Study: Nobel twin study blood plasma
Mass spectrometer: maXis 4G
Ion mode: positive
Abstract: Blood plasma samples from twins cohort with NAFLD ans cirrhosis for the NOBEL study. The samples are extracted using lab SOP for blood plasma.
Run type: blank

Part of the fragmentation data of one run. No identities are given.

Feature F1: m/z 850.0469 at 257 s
183.953:4 228.907:5 245.935:5 247.932:4 248.913:6 411.949:4 451.957:6 471.958:5 675.988:8 763.654:4 807.900:4 807.998:100 809.001:29 850.050:27

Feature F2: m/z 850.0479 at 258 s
175.985:3 431.971:4 544.271:3 655.978:4 675.978:4 808.001:100 809.001:20 810.015:7 850.049:15

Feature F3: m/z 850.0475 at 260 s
175.987:4 227.927:5 245.939:4 247.008:4 319.933:11 412.923:4 428.965:4 431.949:6 543.951:5 675.971:7 807.998:100 809.005:13 810.016:4 850.056:15

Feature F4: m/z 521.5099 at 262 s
95.013:28 140.068:16 148.004:13 229.074:17 248.958:15 305.083:14 331.191:13 481.108:17 489.490:35 498.489:84 500.985:16 507.499:100 508.493:16 513.246:17

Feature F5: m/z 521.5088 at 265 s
171.096:11 280.133:13 321.928:13 420.410:13 446.471:14 451.992:12 482.158:12 489.490:21 493.590:12 498.491:75 498.995:19 507.499:100 508.000:44 509.497:12

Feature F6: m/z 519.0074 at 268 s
183.111:9 197.007:9 260.096:9 405.036:9 408.769:9 417.447:9 424.478:10 452.002:10 480.996:11 498.495:38 507.499:100 508.005:24 510.001:12 516.510:9

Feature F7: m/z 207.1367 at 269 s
97.065:12 111.076:11 123.044:12 125.986:31 126.998:14 147.080:10 149.062:34 149.099:12 150.100:8 151.079:16 155.058:13 165.914:16 200.994:14 207.138:100

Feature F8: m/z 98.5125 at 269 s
78.997:16 79.022:28 81.936:21 87.006:85 96.010:100 97.011:6

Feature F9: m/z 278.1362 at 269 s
95.046:8 150.025:7 160.980:8 163.025:8 178.967:10 190.981:8 196.132:7 219.992:8 227.954:8 243.085:8 246.062:13 253.003:7 257.120:10 278.136:100

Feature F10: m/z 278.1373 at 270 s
96.025:6 126.052:5 145.074:5 149.027:8 178.980:5 186.977:5 193.002:5 200.115:5 202.028:5 217.024:5 218.114:5 224.009:8 250.103:6 278.137:100

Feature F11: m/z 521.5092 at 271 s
81.070:14 229.919:22 343.946:14 377.991:14 422.987:14 428.031:14 431.946:14 491.196:17 498.500:64 499.005:29 507.498:100 508.004:19 516.502:30 519.008:25

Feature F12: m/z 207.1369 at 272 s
80.949:18 130.028:16 138.130:16 144.970:15 149.015:15 163.037:40 170.110:23 175.008:24 185.024:16 194.115:19 195.068:13 195.102:14 201.065:18 207.139:100

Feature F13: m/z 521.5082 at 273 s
140.068:10 152.988:10 156.150:11 246.071:12 247.106:10 315.852:12 484.243:11 498.489:92 499.001:24 506.728:13 507.496:100 508.002:17 508.510:21 512.529:11

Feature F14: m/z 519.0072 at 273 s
185.069:14 206.994:14 220.963:16 245.939:17 285.134:17 312.107:17 346.867:17 392.199:14 395.374:14 416.104:17 498.493:19 507.498:100 507.998:19 519.012:17

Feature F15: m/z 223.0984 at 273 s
82.944:87 122.873:75 155.876:58 161.973:34 177.056:51 179.796:69 180.136:36 180.989:91 181.088:79 183.008:73 189.030:54 207.031:42 219.009:31 223.096:100

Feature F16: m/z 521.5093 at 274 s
291.017:11 431.927:9 451.508:8 479.047:8 487.194:8 498.499:43 499.000:19 500.503:8 502.043:7 507.498:100 508.488:9 514.421:8 516.507:7 519.518:7

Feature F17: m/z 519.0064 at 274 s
83.051:16 216.952:16 250.912:20 273.015:18 286.318:20 339.680:15 353.986:15 355.070:17 451.490:19 498.491:66 498.990:16 499.485:16 507.498:100 510.512:19

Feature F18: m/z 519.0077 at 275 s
170.951:18 176.960:15 229.921:17 332.991:14 338.684:17 340.931:17 395.486:14 408.830:14 412.030:14 474.505:15 498.496:58 499.008:20 507.496:100 508.003:43

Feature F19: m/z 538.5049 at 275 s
167.931:10 184.111:9 226.972:9 241.142:10 309.121:13 413.896:11 414.901:8 451.483:13 489.462:11 498.495:73 498.992:23 507.494:100 509.995:8 523.284:9

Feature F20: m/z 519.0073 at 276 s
117.055:11 181.029:12 209.014:11 250.911:11 339.967:14 353.138:13 393.730:11 395.477:12 488.852:11 498.489:59 498.995:21 507.504:100 508.001:25 517.478:13

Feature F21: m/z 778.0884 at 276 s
214.959:16 241.135:25 285.133:21 299.137:66 386.076:16 400.788:18 475.172:62 476.120:16 477.194:43 561.973:19 684.043:17 693.994:100 736.035:35 775.323:18

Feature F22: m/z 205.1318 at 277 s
80.946:15 106.964:12 119.087:16 138.058:11 146.067:15 148.995:11 157.098:17 161.018:13 163.005:16 163.122:13 164.022:17 175.090:22 190.998:14 205.134:100

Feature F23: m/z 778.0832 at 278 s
215.992:12 227.118:20 245.941:13 269.093:18 297.931:16 299.139:19 389.942:15 431.921:13 458.936:13 693.990:100 734.283:11 736.047:33 775.311:17 778.078:23

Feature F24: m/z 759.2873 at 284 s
225.041:8 297.128:32 298.127:22 355.076:8 369.128:10 371.092:8 470.281:8 475.167:20 477.279:9 490.198:12 583.258:30 584.260:11 741.273:10 759.286:100

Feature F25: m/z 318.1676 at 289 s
81.072:9 130.982:7 138.009:7 143.028:7 155.016:7 193.055:8 200.164:7 258.153:23 271.157:8 272.115:8 292.683:10 299.135:16 300.160:8 318.169:100

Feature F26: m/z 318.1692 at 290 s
145.085:11 149.105:14 161.069:11 189.170:12 196.050:10 198.016:13 220.992:15 223.093:12 237.092:11 243.002:10 258.149:13 299.132:29 303.050:11 318.169:100

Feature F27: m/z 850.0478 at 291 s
227.921:6 247.930:4 286.037:4 299.928:6 302.974:4 471.965:5 523.943:7 543.945:6 567.556:6 675.979:11 807.924:8 808.001:100 809.007:14 850.043:29

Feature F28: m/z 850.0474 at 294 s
245.939:6 675.981:5 808.000:100 809.014:16 850.048:23

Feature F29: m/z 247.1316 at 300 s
120.993:5 124.088:17 144.005:5 161.131:2 179.001:4 186.007:5 188.069:4 205.012:9 217.962:4 223.074:4 226.931:5 247.131:100

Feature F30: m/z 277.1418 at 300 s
83.048:10 95.085:7 102.091:8 149.026:11 155.085:6 160.988:7 178.021:6 194.978:6 197.944:6 208.956:6 236.953:7 248.049:10 256.137:9 277.140:100

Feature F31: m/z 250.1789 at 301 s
95.046:17 135.013:11 137.072:11 138.052:12 153.958:12 200.062:14 209.082:28 211.003:12 215.993:10 221.033:11 232.991:11 233.115:11 233.189:17 250.177:100

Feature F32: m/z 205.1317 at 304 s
99.005:11 143.999:11 151.072:11 162.052:14 164.984:10 165.059:11 169.087:13 169.109:15 178.121:28 181.081:19 182.034:10 188.036:11 202.954:12 205.134:100

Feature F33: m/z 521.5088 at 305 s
125.066:17 133.090:19 167.057:18 221.025:19 263.128:18 291.937:18 433.932:18 463.208:28 463.996:17 498.496:69 498.990:22 507.509:100 507.999:25 519.539:19

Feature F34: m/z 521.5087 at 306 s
293.104:11 313.018:11 412.025:13 440.372:11 463.236:11 466.179:12 483.276:12 485.212:14 498.492:86 498.608:11 499.006:11 507.494:100 508.004:23 509.995:14

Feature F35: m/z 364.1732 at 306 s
128.104:8 136.990:10 145.048:8 158.061:8 184.949:7 194.935:7 234.048:10 245.150:7 285.185:7 288.125:7 306.243:7 334.665:8 362.162:7 364.173:100

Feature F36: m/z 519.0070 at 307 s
81.070:14 200.874:13 238.193:12 241.136:14 273.060:16 321.938:12 394.865:12 449.006:15 450.943:17 451.996:14 497.025:13 498.493:100 498.987:12 507.505:73

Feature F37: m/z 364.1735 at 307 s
155.012:6 156.977:5 162.125:6 197.135:5 235.969:6 238.962:6 239.010:5 244.052:5 274.014:6 304.151:10 305.157:6 324.402:6 362.234:6 364.175:100

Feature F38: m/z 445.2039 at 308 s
183.094:19 196.110:24 197.069:19 199.127:22 212.095:41 223.088:28 225.100:19 227.120:84 239.114:39 281.130:53 287.140:86 288.139:31 299.135:100 300.148:42

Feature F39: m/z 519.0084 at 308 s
135.079:19 191.139:19 229.917:21 395.992:21 431.487:19 435.030:18 450.058:23 452.652:18 457.037:20 480.445:18 498.488:80 499.511:23 507.495:100 508.001:46

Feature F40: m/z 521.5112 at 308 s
114.058:19 114.952:17 251.122:26 323.151:16 333.146:21 421.175:17 442.216:18 452.000:20 480.472:23 498.494:84 507.496:100 507.999:26 508.504:38 516.508:54

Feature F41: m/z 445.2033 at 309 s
130.085:17 186.879:9 199.124:9 212.097:15 225.100:10 227.118:41 239.117:12 287.137:59 288.148:10 299.139:100 300.148:23 326.202:10 356.173:9 399.177:10

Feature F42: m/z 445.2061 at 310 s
136.921:19 152.069:17 167.069:18 193.045:18 253.126:18 284.144:19 287.137:100 288.146:22 299.140:29 300.130:18 335.241:25 350.240:20 353.847:24 400.946:18

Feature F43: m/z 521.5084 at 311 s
139.076:15 216.918:17 234.025:15 260.998:17 269.035:17 299.063:16 333.024:26 442.484:20 454.932:19 490.040:15 498.497:48 507.499:100 508.005:18 514.470:15

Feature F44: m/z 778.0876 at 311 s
245.081:22 251.026:19 263.082:20 279.835:17 282.173:28 284.123:17 299.144:35 440.009:17 561.962:31 667.095:17 693.992:100 694.986:17 697.984:17 736.031:52

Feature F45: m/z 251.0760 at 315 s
149.025:72 167.997:12 177.003:16 177.054:11 186.007:25 195.013:63 204.018:75 209.026:16 217.018:16 223.044:37 231.036:15 232.051:21 233.063:10 251.077:100

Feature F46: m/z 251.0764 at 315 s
149.023:66 177.002:39 177.055:32 186.007:31 195.012:52 203.001:19 204.020:49 209.028:14 222.026:32 223.046:90 231.032:25 232.049:24 237.058:13 251.077:100

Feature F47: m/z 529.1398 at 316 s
189.023:9 207.033:9 225.044:9 233.012:5 243.056:7 251.021:13 269.036:15 287.044:5 305.246:4 307.050:18 308.048:4 325.060:100 326.068:7 343.078:4

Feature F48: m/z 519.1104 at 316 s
189.021:49 207.033:99 225.046:52 233.015:28 243.052:71 251.024:35 269.033:48 287.045:41 315.032:95 316.033:25 317.035:44 333.043:100 507.499:33 519.111:83

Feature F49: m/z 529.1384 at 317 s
189.022:13 207.033:19 225.045:18 233.012:8 245.065:8 251.022:11 269.034:14 287.047:10 305.251:8 307.047:8 325.064:100 326.061:31 329.054:9 498.486:11

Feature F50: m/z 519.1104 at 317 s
189.023:28 207.030:50 225.042:44 233.013:19 251.020:51 269.035:54 297.023:20 315.035:100 316.032:29 317.027:20 333.036:53 498.497:33 507.500:73 519.112:45

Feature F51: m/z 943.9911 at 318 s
130.012:10 159.095:10 225.106:11 245.074:13 317.067:17 396.911:14 432.872:10 459.876:11 477.938:11 638.882:10 705.859:10 787.571:10 910.838:10 943.986:100

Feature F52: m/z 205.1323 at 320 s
84.959:13 89.940:14 139.984:11 140.959:11 144.079:11 145.061:11 148.087:12 162.012:12 165.031:16 176.974:13 182.034:14 186.987:13 188.072:15 205.132:100

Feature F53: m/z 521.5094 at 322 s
209.017:19 210.144:20 225.041:27 269.037:52 296.269:40 299.016:22 299.126:32 315.029:22 333.048:21 368.126:21 385.156:21 435.486:24 498.490:61 507.497:100

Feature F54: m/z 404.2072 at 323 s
81.071:15 107.050:15 164.038:15 252.028:16 285.137:19 303.117:16 308.206:29 313.181:20 338.098:27 341.257:17 344.191:27 373.094:16 377.033:21 404.203:100

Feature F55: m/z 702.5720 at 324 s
112.879:16 164.108:18 224.870:19 251.077:100 260.083:33 273.090:16 384.741:17 438.831:18 452.015:16 457.960:16 508.531:20 515.608:16 591.530:33 632.147:17

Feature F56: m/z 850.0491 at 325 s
167.940:3 214.120:4 225.935:4 228.911:3 245.936:4 246.923:4 325.974:3 471.936:3 512.930:3 563.957:4 808.000:100 809.003:21 810.004:3 850.047:19

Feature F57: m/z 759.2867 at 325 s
227.772:23 235.128:29 245.080:44 297.129:23 298.122:24 299.052:22 306.989:20 366.174:20 403.058:24 475.178:31 505.251:31 535.288:20 552.836:19 759.286:100

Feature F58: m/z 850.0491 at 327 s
155.004:3 175.989:4 212.912:3 245.938:10 266.925:3 299.929:4 411.943:4 543.957:4 675.980:7 807.999:100 809.005:13 810.005:4 850.048:29

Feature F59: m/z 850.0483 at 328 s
227.926:7 228.918:3 254.973:3 339.946:5 675.981:4 807.998:100 809.007:17 850.048:21

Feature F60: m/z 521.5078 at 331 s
149.043:12 166.949:14 202.108:15 207.037:12 251.022:16 255.155:12 257.123:23 295.094:13 373.970:13 379.104:12 396.094:16 480.491:12 498.490:29 507.496:100
